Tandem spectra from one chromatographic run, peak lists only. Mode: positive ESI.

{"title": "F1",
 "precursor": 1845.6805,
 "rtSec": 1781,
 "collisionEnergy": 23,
 "peakList": [[203.0854,1.000],[452.0594,0.275],[645.8948,0.221],[497.0404,0.217],[568.3885,0.216],[158.6518,0.199],[185.4351,0.186]]}

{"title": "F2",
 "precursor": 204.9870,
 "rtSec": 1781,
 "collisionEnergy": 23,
 "peakList": [[204.9870,1.000],[88.9782,0.175]]}

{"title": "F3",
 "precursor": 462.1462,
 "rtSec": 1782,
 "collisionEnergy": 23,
 "peakList": [[140.0292,1.000],[208.7713,0.977],[213.2392,0.890],[192.9429,0.857]]}

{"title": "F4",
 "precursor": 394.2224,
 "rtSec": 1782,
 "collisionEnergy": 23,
 "peakList": [[379.3210,1.000],[168.0835,0.985],[75.0927,0.975]]}

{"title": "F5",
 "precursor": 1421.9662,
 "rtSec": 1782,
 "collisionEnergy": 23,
 "peakList": [[1421.9789,1.000],[202.0887,0.386],[214.9412,0.282],[629.8122,0.261],[381.4622,0.222],[209.8406,0.216],[242.0489,0.216],[213.9796,0.205]]}

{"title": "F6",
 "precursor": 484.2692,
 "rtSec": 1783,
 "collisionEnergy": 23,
 "peakList": [[484.2729,1.000],[70.0348,0.665],[159.0315,0.609],[368.9773,0.522],[124.0823,0.496]]}

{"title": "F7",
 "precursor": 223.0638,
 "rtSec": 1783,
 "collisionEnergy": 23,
 "peakList": [[223.0639,1.000],[203.0855,0.647],[62.9404,0.144],[148.9256,0.131],[77.9407,0.123]]}

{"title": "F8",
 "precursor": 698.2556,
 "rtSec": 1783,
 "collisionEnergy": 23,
 "peakList": [[239.0948,1.000],[295.1034,0.923],[369.1225,0.776],[221.0842,0.637],[80.9480,0.420],[647.7438,0.396],[614.0027,0.395],[88.9783,0.367],[480.3710,0.357],[129.9518,0.341]]}

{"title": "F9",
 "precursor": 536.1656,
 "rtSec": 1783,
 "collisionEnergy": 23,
 "peakList": [[299.0616,1.000],[281.0505,0.243],[415.0370,0.243],[503.1077,0.214],[258.7767,0.206],[78.8846,0.203],[502.9655,0.165],[95.9733,0.158],[296.0376,0.158],[149.1219,0.157]]}

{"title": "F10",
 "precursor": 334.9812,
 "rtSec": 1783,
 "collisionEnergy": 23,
 "peakList": [[205.0226,1.000],[58.0437,0.712],[110.8973,0.668],[285.9553,0.661],[322.6693,0.655],[247.2670,0.646],[210.0900,0.644],[161.0528,0.616],[80.0325,0.600]]}

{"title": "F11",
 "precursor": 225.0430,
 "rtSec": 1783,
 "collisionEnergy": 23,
 "peakList": [[225.0429,1.000],[163.7920,0.387],[81.5683,0.353],[50.6414,0.330],[107.7709,0.318],[102.5170,0.313]]}

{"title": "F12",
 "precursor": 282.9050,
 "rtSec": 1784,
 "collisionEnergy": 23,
 "peakList": [[276.0601,1.000],[280.6950,0.946],[155.9464,0.878],[265.2249,0.838],[50.9964,0.762]]}

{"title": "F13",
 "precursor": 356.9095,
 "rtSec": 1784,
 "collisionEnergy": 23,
 "peakList": [[287.0066,1.000],[117.0785,0.561],[95.9698,0.548],[123.9627,0.529],[91.0577,0.512]]}

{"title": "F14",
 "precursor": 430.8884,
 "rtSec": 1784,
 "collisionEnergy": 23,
 "peakList": [[203.0849,1.000],[361.0259,0.852],[359.0281,0.264],[363.0124,0.234],[151.9564,0.212],[217.8023,0.211],[110.8715,0.204],[316.0327,0.202],[100.0223,0.197],[144.0522,0.193]]}

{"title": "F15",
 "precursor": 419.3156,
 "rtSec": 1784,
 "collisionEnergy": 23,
 "peakList": [[227.4857,1.000],[60.7072,0.744],[225.5370,0.718],[55.3519,0.674],[172.6954,0.662],[158.5450,0.622],[203.0709,0.612]]}

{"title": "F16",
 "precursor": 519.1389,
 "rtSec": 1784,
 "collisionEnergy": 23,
 "peakList": [[299.0625,1.000],[84.9429,0.666],[269.2218,0.563],[110.1401,0.549],[79.9938,0.512],[272.7321,0.495]]}

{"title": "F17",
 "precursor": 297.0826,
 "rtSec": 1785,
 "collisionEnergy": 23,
 "peakList": [[124.9588,1.000],[138.6878,0.941],[152.6447,0.940],[73.3398,0.921],[62.8514,0.907],[88.1744,0.892],[73.6337,0.869]]}

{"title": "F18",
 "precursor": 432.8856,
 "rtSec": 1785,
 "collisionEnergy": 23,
 "peakList": [[65.9876,1.000],[157.0398,0.997],[155.1340,0.948],[74.0306,0.940],[63.0673,0.900],[72.9618,0.877]]}

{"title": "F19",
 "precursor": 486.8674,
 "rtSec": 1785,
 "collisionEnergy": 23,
 "peakList": [[361.0617,1.000],[148.1485,0.888],[267.3161,0.873],[96.8543,0.853],[273.8138,0.839],[72.9156,0.775]]}

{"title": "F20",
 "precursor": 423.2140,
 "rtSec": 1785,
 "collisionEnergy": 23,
 "peakList": [[423.2137,1.000],[149.3276,0.083],[103.8320,0.076],[285.5450,0.071],[109.8450,0.069],[276.4688,0.067],[83.5248,0.065],[63.8359,0.065],[82.6447,0.064],[69.7738,0.063]]}

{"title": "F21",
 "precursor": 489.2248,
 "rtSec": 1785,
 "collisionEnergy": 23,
 "peakList": [[489.2247,1.000],[400.9852,0.082],[277.9717,0.065],[80.9998,0.063],[155.0135,0.063],[359.3607,0.059],[307.8725,0.058],[125.0152,0.058]]}

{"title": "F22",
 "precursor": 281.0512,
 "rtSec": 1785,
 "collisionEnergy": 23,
 "peakList": [[281.0504,1.000],[226.2286,0.524],[145.1319,0.483],[76.9622,0.438],[140.1704,0.438]]}

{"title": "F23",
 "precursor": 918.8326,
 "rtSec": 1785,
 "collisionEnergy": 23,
 "peakList": [[126.4554,1.000],[200.8055,0.983],[630.9064,0.914],[136.6994,0.904],[105.2993,0.899],[206.6453,0.893],[136.2639,0.873],[142.4262,0.843]]}

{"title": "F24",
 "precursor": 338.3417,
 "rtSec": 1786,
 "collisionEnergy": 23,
 "peakList": [[338.3422,1.000],[202.0657,0.354],[125.2189,0.285],[106.3700,0.243],[93.7410,0.237],[246.5050,0.207]]}

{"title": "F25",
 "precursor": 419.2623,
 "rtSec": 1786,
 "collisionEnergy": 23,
 "peakList": [[350.8911,1.000],[149.0431,0.873],[132.0519,0.864],[184.8229,0.769]]}

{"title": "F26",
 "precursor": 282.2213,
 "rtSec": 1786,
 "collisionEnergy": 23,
 "peakList": [[282.2218,1.000],[239.2191,0.270],[147.8337,0.260],[106.9967,0.229],[55.9292,0.213]]}

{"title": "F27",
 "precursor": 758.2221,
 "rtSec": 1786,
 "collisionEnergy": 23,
 "peakList": [[299.0618,1.000],[429.0886,0.624],[503.1076,0.603],[355.0701,0.432],[415.0366,0.390],[359.0286,0.381],[281.0508,0.316],[239.0946,0.235],[221.0845,0.150],[225.0432,0.113]]}

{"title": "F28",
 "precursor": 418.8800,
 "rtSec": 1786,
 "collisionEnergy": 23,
 "peakList": [[282.9052,1.000],[87.0849,0.881],[392.3079,0.870],[90.0637,0.829]]}

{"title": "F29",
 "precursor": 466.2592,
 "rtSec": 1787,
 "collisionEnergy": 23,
 "peakList": [[203.0853,1.000],[280.3186,0.237],[88.9781,0.235],[425.1245,0.228],[181.1585,0.223],[353.3069,0.222],[116.0021,0.211]]}

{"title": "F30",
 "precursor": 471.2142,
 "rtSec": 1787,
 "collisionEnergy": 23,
 "peakList": [[471.2148,1.000],[61.9635,0.185],[160.0827,0.178],[205.2087,0.176],[105.1240,0.171]]}

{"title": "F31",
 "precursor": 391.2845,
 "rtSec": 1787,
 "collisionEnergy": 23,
 "peakList": [[328.9997,1.000],[354.2957,0.956],[370.8044,0.894],[302.2052,0.853]]}

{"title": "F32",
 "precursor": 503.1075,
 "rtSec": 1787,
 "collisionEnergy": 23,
 "peakList": [[299.0620,1.000],[415.0364,0.644],[167.0556,0.369],[281.0500,0.273],[149.0445,0.246],[378.3238,0.199],[503.1089,0.174],[490.5883,0.160],[448.0669,0.155],[346.7079,0.152]]}

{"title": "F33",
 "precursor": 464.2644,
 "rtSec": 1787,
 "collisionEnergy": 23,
 "peakList": [[65.0123,1.000],[52.0223,0.939],[161.1399,0.859],[233.9118,0.840],[244.2255,0.762]]}

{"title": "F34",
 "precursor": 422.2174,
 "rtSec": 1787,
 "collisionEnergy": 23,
 "peakList": [[230.8688,1.000],[300.0007,0.951],[394.9654,0.945],[133.9856,0.805],[206.1395,0.799],[394.9280,0.771]]}

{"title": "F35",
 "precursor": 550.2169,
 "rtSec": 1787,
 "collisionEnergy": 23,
 "peakList": [[418.7192,1.000],[329.3894,0.953],[386.4011,0.929],[375.4290,0.911],[423.2835,0.884],[526.6534,0.876],[68.0360,0.782]]}

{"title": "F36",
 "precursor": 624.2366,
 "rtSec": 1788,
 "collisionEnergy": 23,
 "peakList": [[295.1030,1.000],[369.1227,0.692],[592.0323,0.487],[225.0417,0.453],[356.2368,0.426],[203.8586,0.409],[484.0665,0.396],[588.0085,0.385],[221.0836,0.378]]}

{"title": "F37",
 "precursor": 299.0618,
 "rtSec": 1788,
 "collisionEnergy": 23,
 "peakList": [[299.0616,1.000],[225.1274,0.598],[64.9776,0.430],[79.8809,0.303]]}

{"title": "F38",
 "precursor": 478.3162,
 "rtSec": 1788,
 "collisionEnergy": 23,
 "peakList": [[72.0301,1.000],[243.9924,0.950],[161.1115,0.912],[107.0990,0.890]]}

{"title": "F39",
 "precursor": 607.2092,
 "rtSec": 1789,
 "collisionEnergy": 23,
 "peakList": [[202.0656,1.000],[230.0945,0.925],[333.0599,0.818],[162.0466,0.805],[87.8783,0.730],[99.0027,0.727],[64.8818,0.678]]}

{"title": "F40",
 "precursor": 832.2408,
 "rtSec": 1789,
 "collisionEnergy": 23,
 "peakList": [[355.0699,1.000],[299.0611,0.392],[429.0897,0.192],[281.0522,0.143],[415.0374,0.113],[489.0547,0.112],[239.0956,0.110],[221.0844,0.100],[359.0300,0.075],[481.1494,0.073]]}

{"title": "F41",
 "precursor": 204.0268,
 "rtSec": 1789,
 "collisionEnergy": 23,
 "peakList": [[204.0271,1.000],[48.0040,0.105],[164.9579,0.103],[103.8662,0.092]]}

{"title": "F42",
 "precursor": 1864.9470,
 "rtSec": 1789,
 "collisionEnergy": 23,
 "peakList": [[1463.1344,1.000],[1439.5668,0.938],[1019.7346,0.935],[340.5999,0.814],[1329.5970,0.806],[288.7297,0.805],[202.9331,0.727]]}

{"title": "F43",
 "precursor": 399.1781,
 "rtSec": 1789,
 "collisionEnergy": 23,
 "peakList": [[399.1777,1.000],[237.9303,0.025],[396.6619,0.024],[253.8184,0.024],[303.1941,0.023],[50.0300,0.022],[61.9254,0.020],[324.6536,0.020],[223.7721,0.019]]}

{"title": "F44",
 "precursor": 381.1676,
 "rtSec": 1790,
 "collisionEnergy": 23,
 "peakList": [[381.1676,1.000],[202.0889,0.100],[99.7206,0.068],[93.7281,0.062],[220.5202,0.062],[102.4716,0.062],[76.4189,0.062],[317.8067,0.058],[57.4208,0.057]]}

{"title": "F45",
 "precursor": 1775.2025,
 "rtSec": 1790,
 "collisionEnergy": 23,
 "peakList": [[202.0887,1.000],[237.4368,0.618],[276.6345,0.559],[1606.9232,0.549],[170.5120,0.509],[497.3450,0.493],[1351.2527,0.487],[815.0309,0.480],[151.2624,0.448],[205.7370,0.447]]}

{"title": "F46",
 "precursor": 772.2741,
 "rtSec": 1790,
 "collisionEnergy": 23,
 "peakList": [[80.9478,1.000],[369.1206,0.893],[579.9747,0.865],[240.7440,0.842],[186.8604,0.829],[295.1038,0.769]]}

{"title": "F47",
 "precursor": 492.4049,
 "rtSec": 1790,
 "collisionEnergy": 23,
 "peakList": [[482.0204,1.000],[218.0358,0.873],[140.9279,0.681],[424.2773,0.668]]}

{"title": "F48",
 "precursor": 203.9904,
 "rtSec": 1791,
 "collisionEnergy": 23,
 "peakList": [[203.9907,1.000],[88.9781,0.130],[145.0417,0.111],[162.1962,0.095]]}

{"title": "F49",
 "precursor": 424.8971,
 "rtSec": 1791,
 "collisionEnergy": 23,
 "peakList": [[116.0010,1.000],[119.8371,0.942],[245.8941,0.929],[267.8442,0.929],[372.4008,0.923],[174.9470,0.910],[149.0684,0.908],[140.9950,0.902],[220.0763,0.880],[154.9126,0.878]]}

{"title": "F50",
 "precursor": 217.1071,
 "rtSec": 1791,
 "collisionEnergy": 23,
 "peakList": [[217.1060,1.000],[155.0707,0.244],[59.0372,0.170],[89.9836,0.170],[127.9987,0.163],[71.9064,0.161],[103.0569,0.159],[140.0867,0.152],[112.8854,0.151]]}

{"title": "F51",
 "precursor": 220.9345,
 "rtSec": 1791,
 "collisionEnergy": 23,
 "peakList": [[90.9766,1.000],[129.0773,0.166],[125.9248,0.138]]}

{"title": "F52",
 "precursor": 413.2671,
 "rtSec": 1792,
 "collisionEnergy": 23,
 "peakList": [[413.2665,1.000],[137.9164,0.199],[78.9337,0.181],[62.0747,0.168]]}

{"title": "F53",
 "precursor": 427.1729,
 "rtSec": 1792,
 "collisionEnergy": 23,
 "peakList": [[427.1719,1.000],[202.0655,0.267],[399.7417,0.151],[137.8924,0.148],[272.7087,0.147],[222.9706,0.143],[358.3249,0.139]]}

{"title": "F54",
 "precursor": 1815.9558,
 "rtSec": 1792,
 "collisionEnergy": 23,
 "peakList": [[1629.5037,1.000],[202.0600,0.951],[475.5844,0.951],[487.8028,0.943],[799.3632,0.939],[156.9342,0.933],[880.3156,0.920],[1028.5542,0.909],[202.1854,0.849],[195.3613,0.833]]}

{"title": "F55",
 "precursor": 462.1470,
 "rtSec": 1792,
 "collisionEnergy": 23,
 "peakList": [[122.1618,1.000],[182.8173,0.989],[233.2535,0.968],[74.9149,0.849],[91.0489,0.846],[384.0345,0.841],[126.0373,0.834]]}

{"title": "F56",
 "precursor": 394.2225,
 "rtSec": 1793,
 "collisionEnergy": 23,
 "peakList": [[331.3224,1.000],[243.8231,0.913],[224.9283,0.904],[194.0387,0.855],[63.0520,0.834]]}

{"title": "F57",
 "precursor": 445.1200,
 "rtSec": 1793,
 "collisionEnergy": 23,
 "peakList": [[359.0289,1.000],[306.1490,0.400],[82.9708,0.373]]}

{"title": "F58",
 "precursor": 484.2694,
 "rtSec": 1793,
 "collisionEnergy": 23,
 "peakList": [[202.0655,1.000],[484.2765,0.615],[219.8520,0.516],[190.8683,0.493],[191.9175,0.482],[163.8987,0.481],[96.0620,0.448],[159.9846,0.441],[166.1295,0.431]]}

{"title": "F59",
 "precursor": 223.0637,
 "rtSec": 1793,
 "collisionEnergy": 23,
 "peakList": [[223.0636,1.000],[223.1685,0.188],[223.1331,0.174],[223.2057,0.174]]}

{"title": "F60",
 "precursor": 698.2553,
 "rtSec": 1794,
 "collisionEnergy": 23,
 "peakList": [[295.1031,1.000],[369.1225,0.876],[239.0949,0.594],[299.0620,0.469],[173.8045,0.417],[221.0844,0.351],[382.2659,0.323],[477.1410,0.282],[529.3630,0.278],[166.1265,0.267]]}

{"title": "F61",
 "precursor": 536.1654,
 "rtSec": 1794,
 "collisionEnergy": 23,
 "peakList": [[299.0621,1.000],[415.0362,0.767],[503.1062,0.486],[281.0506,0.266],[138.0679,0.265],[93.0081,0.253],[478.9402,0.242],[71.9434,0.226],[126.8646,0.225],[163.9429,0.209]]}

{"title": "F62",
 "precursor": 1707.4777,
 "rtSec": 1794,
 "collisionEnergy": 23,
 "peakList": [[1161.6423,1.000],[363.0285,0.903],[240.3802,0.893],[907.1096,0.830],[384.1376,0.793],[445.6636,0.778],[220.6958,0.714]]}

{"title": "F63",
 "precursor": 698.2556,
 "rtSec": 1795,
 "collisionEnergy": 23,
 "peakList": [[173.0662,1.000],[555.5511,0.924],[654.3658,0.884],[653.8431,0.859]]}

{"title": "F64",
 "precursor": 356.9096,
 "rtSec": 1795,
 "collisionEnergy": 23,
 "peakList": [[181.0986,1.000],[51.0351,0.908],[287.0081,0.877],[70.8844,0.817]]}

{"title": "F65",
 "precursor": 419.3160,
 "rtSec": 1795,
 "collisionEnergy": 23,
 "peakList": [[153.0001,1.000],[228.2628,0.938],[351.2246,0.842],[397.2763,0.814],[86.9725,0.777],[99.0033,0.773]]}

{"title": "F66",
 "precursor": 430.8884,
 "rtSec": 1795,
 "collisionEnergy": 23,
 "peakList": [[361.0266,1.000],[86.9596,0.312],[338.2951,0.254],[228.1894,0.242],[249.2392,0.237]]}

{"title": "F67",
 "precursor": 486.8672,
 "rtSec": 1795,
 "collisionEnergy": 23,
 "peakList": [[67.0884,1.000],[429.0874,0.795],[73.8544,0.771],[66.1182,0.711],[73.0511,0.695],[151.4984,0.618],[75.6131,0.607]]}

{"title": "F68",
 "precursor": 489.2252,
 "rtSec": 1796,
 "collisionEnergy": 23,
 "peakList": [[489.2245,1.000],[190.5415,0.084],[149.3267,0.073],[147.2886,0.071],[64.0910,0.070],[326.4491,0.070],[362.6433,0.067],[112.2003,0.066],[367.3571,0.066],[57.4836,0.066]]}

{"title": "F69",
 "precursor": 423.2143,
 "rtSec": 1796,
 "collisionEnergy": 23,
 "peakList": [[423.2138,1.000],[65.0178,0.086],[95.0080,0.077],[70.9286,0.076],[318.7583,0.075],[68.0977,0.074],[61.9729,0.074],[82.8796,0.072]]}

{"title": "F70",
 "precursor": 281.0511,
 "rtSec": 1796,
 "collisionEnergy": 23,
 "peakList": [[281.0518,1.000],[88.5887,0.402],[175.9825,0.398],[222.6078,0.385],[91.6660,0.383],[123.7235,0.380],[168.4149,0.379],[71.3167,0.371],[148.6411,0.346],[263.8271,0.343]]}

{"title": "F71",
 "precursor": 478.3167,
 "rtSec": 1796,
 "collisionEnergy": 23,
 "peakList": [[105.0889,1.000],[57.5788,0.960],[59.3420,0.958],[64.3520,0.922],[58.9308,0.910],[134.7365,0.896],[195.2787,0.887],[65.0679,0.880],[57.1293,0.825]]}

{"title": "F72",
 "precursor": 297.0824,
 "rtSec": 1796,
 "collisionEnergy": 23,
 "peakList": [[198.8986,1.000],[291.9406,0.874],[86.9999,0.831]]}

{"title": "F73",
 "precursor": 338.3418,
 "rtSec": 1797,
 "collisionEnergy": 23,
 "peakList": [[338.3426,1.000],[75.1389,0.298],[200.4821,0.284],[314.9942,0.257],[263.4094,0.253],[152.2973,0.251],[102.9999,0.245],[128.4004,0.230],[56.1824,0.221],[71.7956,0.220]]}

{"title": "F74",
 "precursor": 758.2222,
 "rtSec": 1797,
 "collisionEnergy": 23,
 "peakList": [[299.0617,1.000],[429.0888,0.551],[503.1070,0.515],[355.0698,0.415],[359.0285,0.406],[415.0363,0.381],[281.0513,0.302],[239.0952,0.196],[221.0846,0.174],[341.0189,0.109]]}

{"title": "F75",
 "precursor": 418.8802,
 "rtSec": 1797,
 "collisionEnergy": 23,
 "peakList": [[229.0577,1.000],[352.3455,0.883],[350.8924,0.874],[245.7701,0.830]]}

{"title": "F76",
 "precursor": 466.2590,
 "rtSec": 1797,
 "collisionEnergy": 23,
 "peakList": [[227.0630,1.000],[53.9936,0.992],[78.9477,0.933],[195.8850,0.930],[442.5292,0.917],[71.0047,0.816],[168.0524,0.757],[101.9951,0.738]]}

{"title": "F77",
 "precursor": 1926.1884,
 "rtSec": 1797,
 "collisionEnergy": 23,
 "peakList": [[378.6231,1.000],[258.4703,0.962],[1850.2107,0.916],[179.8662,0.912],[416.0947,0.877],[224.6414,0.872],[219.9811,0.870],[956.6316,0.850],[224.4792,0.819],[168.1137,0.774]]}

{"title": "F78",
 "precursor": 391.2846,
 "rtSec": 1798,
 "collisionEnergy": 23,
 "peakList": [[56.0770,1.000],[305.3221,0.947],[60.9269,0.942],[231.1121,0.878],[273.2196,0.859],[116.0360,0.853],[146.1453,0.853],[247.8842,0.845],[274.1515,0.820],[115.8727,0.816]]}

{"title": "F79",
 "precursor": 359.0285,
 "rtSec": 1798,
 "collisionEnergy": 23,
 "peakList": [[302.1278,1.000],[209.0504,0.892],[51.0709,0.881],[208.1284,0.828],[241.1427,0.812],[54.9554,0.757],[90.9347,0.750]]}

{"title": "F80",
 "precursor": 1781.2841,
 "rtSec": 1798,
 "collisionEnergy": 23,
 "peakList": [[1659.3105,1.000],[258.8732,0.960],[936.4143,0.940],[279.6400,0.913],[178.7253,0.898],[179.5725,0.889],[439.5446,0.862],[401.6089,0.825],[878.1061,0.803]]}

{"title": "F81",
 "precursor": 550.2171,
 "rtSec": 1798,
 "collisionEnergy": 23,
 "peakList": [[265.7785,1.000],[74.0994,0.980],[230.2199,0.947],[389.7950,0.900],[385.1207,0.842]]}

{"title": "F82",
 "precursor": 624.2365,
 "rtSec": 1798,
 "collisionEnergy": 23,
 "peakList": [[295.1025,1.000],[239.0941,0.691],[385.1035,0.634],[95.0916,0.616],[367.1411,0.612],[372.0727,0.582],[379.7119,0.579],[99.1162,0.566]]}

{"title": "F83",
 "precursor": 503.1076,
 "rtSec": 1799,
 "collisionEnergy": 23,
 "peakList": [[299.0621,1.000],[415.0365,0.761],[281.0511,0.340],[202.0655,0.322],[149.0447,0.279],[359.0291,0.215],[86.0987,0.189],[56.0164,0.169]]}

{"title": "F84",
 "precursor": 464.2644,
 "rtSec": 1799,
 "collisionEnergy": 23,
 "peakList": [[56.9738,1.000],[342.7276,0.979],[348.7660,0.972],[60.0754,0.951],[273.8385,0.940],[208.9113,0.935]]}

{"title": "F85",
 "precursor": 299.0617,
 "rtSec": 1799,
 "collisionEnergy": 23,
 "peakList": [[299.0616,1.000],[243.8524,0.599],[274.8591,0.530]]}

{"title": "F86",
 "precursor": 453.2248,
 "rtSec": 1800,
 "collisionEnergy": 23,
 "peakList": [[453.2242,1.000],[401.2092,0.263],[260.9751,0.235],[319.9123,0.216],[362.1009,0.213],[368.1693,0.212],[109.0632,0.195],[154.0201,0.186]]}

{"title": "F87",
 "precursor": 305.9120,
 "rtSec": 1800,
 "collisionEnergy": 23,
 "peakList": [[170.9515,1.000],[111.4218,0.944],[76.4925,0.914],[56.1346,0.882],[182.9004,0.870]]}

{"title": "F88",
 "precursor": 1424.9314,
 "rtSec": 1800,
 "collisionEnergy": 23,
 "peakList": [[286.3400,1.000],[277.1917,0.915],[374.2697,0.847],[212.8450,0.846],[1187.5203,0.813],[234.2104,0.758],[373.1612,0.726],[298.8484,0.721]]}

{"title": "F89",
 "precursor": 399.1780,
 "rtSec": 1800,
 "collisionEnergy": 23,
 "peakList": [[399.1776,1.000],[195.0912,0.023],[272.0973,0.023],[250.8027,0.022],[108.9909,0.021]]}

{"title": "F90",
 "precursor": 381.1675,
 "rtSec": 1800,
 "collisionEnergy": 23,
 "peakList": [[381.1674,1.000],[300.7778,0.060],[75.4373,0.058],[60.9155,0.054],[163.3684,0.050]]}

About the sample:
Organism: Homo sapiens
Instrument: Thermo Orbitrap Exploris 240
Preparation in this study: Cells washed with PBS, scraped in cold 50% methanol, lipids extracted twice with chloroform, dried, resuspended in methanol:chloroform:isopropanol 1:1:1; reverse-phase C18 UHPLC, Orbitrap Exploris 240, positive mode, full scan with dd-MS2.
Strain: HFF-hTERT fibroblasts
Treatment: mock infection
Time: 24 hours post infection
Material: cultured fibroblast cells
Sample: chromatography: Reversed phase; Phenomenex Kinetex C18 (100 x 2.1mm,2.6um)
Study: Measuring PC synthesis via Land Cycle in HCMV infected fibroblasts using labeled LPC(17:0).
